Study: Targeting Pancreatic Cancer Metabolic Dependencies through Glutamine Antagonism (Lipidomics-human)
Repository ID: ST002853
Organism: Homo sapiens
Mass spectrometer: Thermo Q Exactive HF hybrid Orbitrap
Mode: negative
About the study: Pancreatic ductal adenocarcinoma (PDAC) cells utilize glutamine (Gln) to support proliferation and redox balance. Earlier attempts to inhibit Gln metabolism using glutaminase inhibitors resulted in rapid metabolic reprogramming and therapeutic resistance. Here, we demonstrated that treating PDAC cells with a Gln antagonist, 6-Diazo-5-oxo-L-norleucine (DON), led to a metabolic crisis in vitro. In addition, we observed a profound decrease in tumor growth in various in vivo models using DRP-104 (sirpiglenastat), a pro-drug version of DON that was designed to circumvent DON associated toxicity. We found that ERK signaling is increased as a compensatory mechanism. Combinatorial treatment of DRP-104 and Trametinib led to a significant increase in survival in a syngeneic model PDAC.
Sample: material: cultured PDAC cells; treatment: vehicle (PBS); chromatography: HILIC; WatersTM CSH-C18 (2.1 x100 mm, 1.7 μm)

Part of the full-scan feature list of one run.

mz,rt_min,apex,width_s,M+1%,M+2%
141.006,24.77,4.5e4,13,-,-
157.122,24.77,3.8e4,29,-,-
125.899,24.77,3.3e4,17,-,-
106.040,24.77,3.2e4,8,-,-
90.954,24.77,2.9e4,17,-,-
91.005,24.77,2.8e4,24,-,-
169.097,24.77,2.6e4,50,-,-
629.783,24.77,2.3e4,22,-,-
633.293,24.77,2.3e4,13,-,-
79.998,24.77,1.9e4,19,-,-
686.274,24.77,1.8e4,13,-,-
77.776,24.79,9.3e4,5,-,-
121.508,24.79,7.7e4,8,-,-
685.771,24.79,6.3e4,26,-,-
77.787,24.79,6.1e4,5,-,-
140.947,24.79,5.7e4,15,-,-
121.463,24.79,5.5e4,4,-,-
118.941,24.79,5.0e4,55,-,-
121.552,24.79,3.6e4,8,-,-
121.551,24.79,3.3e4,17,-,-
683.438,24.79,3.1e4,18,-,-
77.730,24.79,3.0e4,8,-,-
77.781,24.79,2.8e4,19,-,-
161.952,24.79,2.6e4,8,-,-
306.921,24.79,2.5e4,27,-,-
180.957,24.79,2.5e4,24,-,-
372.893,24.79,2.4e4,25,-,-
205.159,24.79,2.2e4,6,-,-
77.799,24.79,2.2e4,8,-,-
77.769,24.79,1.9e4,27,-,-
682.764,24.79,1.9e4,17,-,-
334.784,24.81,1.0e5,14,-,-
77.754,24.81,9.7e4,11,-,-
294.811,24.81,9.4e4,8,-,-
268.843,24.81,9.3e4,14,-,-
121.530,24.81,9.0e4,11,-,-
335.004,24.81,7.5e4,9,-,-
294.992,24.81,7.4e4,9,-,-
77.776,24.81,7.2e4,11,-,-
269.002,24.81,6.9e4,9,-,-
77.742,24.81,5.2e4,7,-,-
150.961,24.81,3.9e4,19,-,-
350.869,24.81,3.9e4,9,-,-
77.742,24.81,3.1e4,9,-,-
121.483,24.81,2.5e4,23,-,-
206.895,24.81,2.3e4,25,-,-
112.050,24.81,1.8e4,42,-,-
100.966,24.84,7.8e4,19,-,-
77.789,24.84,5.9e4,7,-,-
124.971,24.84,4.8e4,23,-,-
503.823,24.84,4.4e4,13,-,-
166.917,24.84,4.1e4,14,-,-
485.855,24.84,3.3e4,23,-,-
77.782,24.84,2.9e4,19,-,-
652.787,24.84,2.6e4,17,-,-
121.542,24.84,2.6e4,17,-,-
228.112,24.84,2.6e4,12,-,-
84.989,24.84,2.4e4,11,-,-
158.943,24.84,2.4e4,23,-,-
789.400,24.84,1.8e4,12,-,-
121.421,24.84,1.8e4,19,-,-
77.788,24.86,7.5e4,7,-,-
400.724,24.86,7.1e4,12,-,-
579.808,24.86,6.9e4,20,-,-
486.035,24.86,6.9e4,23,-,-
77.743,24.86,6.6e4,7,-,-
401.368,24.86,6.5e4,17,-,-
738.753,24.86,6.2e4,14,-,-
114.935,24.86,5.6e4,39,-,-
368.882,24.86,4.5e4,13,-,-
162.467,24.86,4.0e4,15,-,-
163.453,24.86,3.8e4,12,-,-
77.782,24.86,3.3e4,17,-,-
121.519,24.86,3.2e4,14,-,-
416.841,24.86,3.1e4,14,-,-
92.024,24.86,3.0e4,17,-,-
178.933,24.86,2.8e4,25,-,-
230.946,24.86,2.8e4,13,-,-
229.755,24.86,2.8e4,19,-,-
240.949,24.86,2.8e4,21,-,-
246.929,24.86,2.7e4,21,-,-
121.541,24.86,2.7e4,19,-,-
264.898,24.86,2.6e4,23,-,-
122.643,24.86,2.1e4,25,-,-
77.721,24.86,1.9e4,14,-,-
824.722,24.88,9.6e4,29,-,-
190.943,24.88,7.7e4,22,-,-
559.812,24.88,7.4e4,30,-,-
632.790,24.88,7.3e4,23,-,-
266.928,24.88,7.2e4,22,-,-
258.908,24.88,6.8e4,19,-,-
246.941,24.88,4.1e4,18,-,-
126.904,24.88,3.9e4,9,-,-
134.972,24.88,3.7e4,18,-,-
484.849,24.88,3.6e4,17,-,-
77.783,24.88,3.5e4,17,-,-
80.964,24.88,3.1e4,9,-,-
77.772,24.88,2.9e4,13,-,-
387.877,24.88,2.6e4,22,-,-
77.760,24.88,2.5e4,10,-,-
